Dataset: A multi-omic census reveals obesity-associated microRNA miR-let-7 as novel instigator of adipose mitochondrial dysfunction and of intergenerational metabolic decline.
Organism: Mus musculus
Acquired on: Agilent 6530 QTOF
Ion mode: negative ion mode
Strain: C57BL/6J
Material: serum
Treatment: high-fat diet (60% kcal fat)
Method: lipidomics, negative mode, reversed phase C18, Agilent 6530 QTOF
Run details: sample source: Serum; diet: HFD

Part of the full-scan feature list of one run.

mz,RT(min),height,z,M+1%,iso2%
690.592,7.14,1.3e3,-,-,-
269.247,7.14,1.3e3,-,-,-
195.089,7.14,1.2e3,-,-,-
1026.601,7.14,2.4e3,1,64,29
660.575,7.14,1.5e3,-,-,-
253.037,7.14,1.4e3,-,-,-
197.967,7.14,1.4e3,-,-,-
968.622,7.14,1.3e3,-,-,-
319.233,7.15,1.3e3,-,-,-
367.361,7.15,1.2e3,-,-,-
900.675,7.15,1.2e3,-,-,-
944.603,7.16,2.9e3,1,57,-
311.172,7.16,1.5e3,-,-,-
1108.600,7.16,1.3e3,1,59,-
375.181,7.17,1.4e3,-,-,-
179.064,7.17,1.3e3,-,-,-
638.574,7.18,3.4e3,1,48,24
217.126,7.18,2.2e3,-,-,-
1178.788,7.18,1.3e3,-,-,-
489.284,7.19,2.2e3,-,-,-
409.406,7.19,1.5e3,-,-,-
130.947,7.20,1.4e3,-,-,-
353.207,7.21,1.8e3,-,-,-
764.603,7.21,1.4e3,-,-,-
470.036,7.21,1.4e3,-,-,-
297.087,7.21,1.1e3,-,-,-
487.308,7.22,1.1e3,-,-,-
710.630,7.23,2.6e3,1,57,25
686.594,7.23,1.1e3,-,-,-
423.147,7.23,1.1e3,-,-,-
650.610,7.24,1.3e3,1,57,-
1197.754,7.24,1.3e3,-,-,-
572.436,7.24,1.4e3,-,-,-
830.679,7.24,1.1e3,-,-,-
341.114,7.25,2.2e3,-,-,-
499.174,7.25,1.6e3,1,30,-
219.007,7.26,1.3e3,-,-,-
888.608,7.26,1.2e3,-,-,-
454.121,7.26,1.1e3,-,-,-
217.126,7.27,2.3e3,-,-,-
376.104,7.27,2.1e3,-,-,-
799.673,7.27,2.0e3,1,52,-
359.001,7.27,1.7e3,-,-,-
195.089,7.27,1.2e3,-,-,-
1201.723,7.27,1.1e3,1,62,-
1037.713,7.28,2.8e3,-,-,-
1119.714,7.28,1.8e3,1,72,40
846.648,7.28,1.6e3,-,-,-
849.657,7.28,1.2e3,-,-,-
280.984,7.28,1.1e3,-,-,-
269.094,7.29,1.9e3,-,-,-
422.139,7.29,2.0e3,-,-,-
888.712,7.30,2.2e3,-,-,-
1038.716,7.30,1.8e3,-,-,-
269.250,7.30,1.4e3,-,-,-
876.704,7.30,1.3e3,-,-,-
113.074,7.31,2.7e3,-,-,-
886.699,7.31,2.5e3,1,65,-
942.686,7.31,2.3e3,1,65,-
181.074,7.31,1.8e3,-,-,-
225.015,7.31,1.6e3,-,-,-
878.673,7.31,1.3e3,1,59,-
889.704,7.31,1.2e3,-,-,-
697.546,7.32,2.9e3,1,44,-
835.649,7.32,1.5e3,-,-,-
918.721,7.32,1.4e3,1,56,-
916.715,7.32,1.1e3,-,-,-
401.139,7.32,1.1e3,-,-,-
203.104,7.32,1.1e3,-,-,-
864.666,7.33,3.1e3,1,59,52
970.718,7.33,2.2e3,1,60,-
305.218,7.33,2.1e3,1,26,-
891.691,7.33,1.6e3,-,-,-
889.717,7.33,1.2e3,-,-,-
240.099,7.33,1.2e3,-,-,-
430.160,7.33,1.1e3,-,-,-
101.007,7.34,2.1e3,-,-,-
171.101,7.34,1.3e3,-,-,-
269.248,7.34,1.2e3,-,-,-
359.000,7.35,1.9e3,-,-,-
155.009,7.35,1.8e3,-,-,-
783.636,7.36,1.6e3,-,-,-
253.035,7.37,1.3e3,-,-,-
288.017,7.37,1.2e3,-,-,-
782.628,7.38,2.7e3,-,-,-
826.677,7.38,2.7e3,1,62,-
630.559,7.38,1.9e3,-,-,-
423.144,7.38,1.1e3,-,-,-
447.035,7.39,1.2e3,-,-,-
179.060,7.40,1.5e3,-,-,-
678.814,7.41,2.1e3,-,-,-
737.597,7.41,1.4e3,-,-,-
397.234,7.41,1.4e3,-,-,-
694.634,7.42,3.2e3,-,-,-
619.588,7.43,2.7e3,-,-,-
321.006,7.43,1.5e3,-,-,-
665.598,7.43,1.3e3,-,-,-
757.604,7.43,1.2e3,-,-,-
697.595,7.44,1.5e3,-,-,-
798.595,7.45,3.6e3,1,67,27
